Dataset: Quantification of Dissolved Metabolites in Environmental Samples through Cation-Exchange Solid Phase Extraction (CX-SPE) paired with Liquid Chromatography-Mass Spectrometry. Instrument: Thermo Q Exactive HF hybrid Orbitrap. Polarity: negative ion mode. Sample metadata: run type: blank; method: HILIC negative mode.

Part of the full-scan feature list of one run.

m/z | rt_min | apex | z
194.940 | 14.58 | 5.3e4 | -
342.918 | 14.58 | 4.4e4 | -
218.961 | 14.60 | 5.1e4 | -
312.964 | 14.61 | 3.4e5 | 1
205.073 | 14.61 | 6.5e4 | -
84.027 | 14.61 | 4.8e4 | -
356.929 | 14.61 | 4.6e4 | -
334.947 | 14.61 | 4.4e4 | -
66.009 | 14.63 | 2.2e5 | -
182.009 | 14.63 | 1.5e5 | -
122.035 | 14.65 | 2.8e5 | -
158.008 | 14.65 | 2.7e5 | -
198.954 | 14.65 | 7.7e4 | -
61.027 | 14.65 | 5.6e4 | -
272.019 | 14.66 | 4.3e4 | -
122.035 | 14.73 | 3.2e5 | -
294.904 | 14.73 | 1.3e5 | -
110.969 | 14.73 | 1.2e5 | -
216.934 | 14.73 | 9.4e4 | -
334.897 | 14.73 | 8.0e4 | -
280.986 | 14.73 | 7.9e4 | -
94.004 | 14.73 | 7.5e4 | -
256.927 | 14.73 | 6.6e4 | -
289.950 | 14.73 | 6.2e4 | -
244.906 | 14.73 | 5.7e4 | -
154.062 | 14.73 | 5.4e4 | -
100.003 | 14.73 | 5.0e4 | -
210.972 | 14.75 | 2.9e5 | -
287.954 | 14.75 | 9.9e4 | -
150.962 | 14.75 | 8.3e4 | -
87.008 | 14.76 | 1.1e5 | -
125.024 | 14.76 | 8.8e4 | -
114.935 | 14.76 | 8.6e4 | -
209.976 | 14.76 | 6.6e4 | -
162.078 | 14.76 | 6.3e4 | -
158.072 | 14.76 | 5.2e4 | -
312.012 | 14.76 | 4.7e4 | -
370.864 | 14.76 | 4.6e4 | -
290.947 | 14.76 | 4.4e4 | -
264.900 | 14.78 | 1.5e5 | -
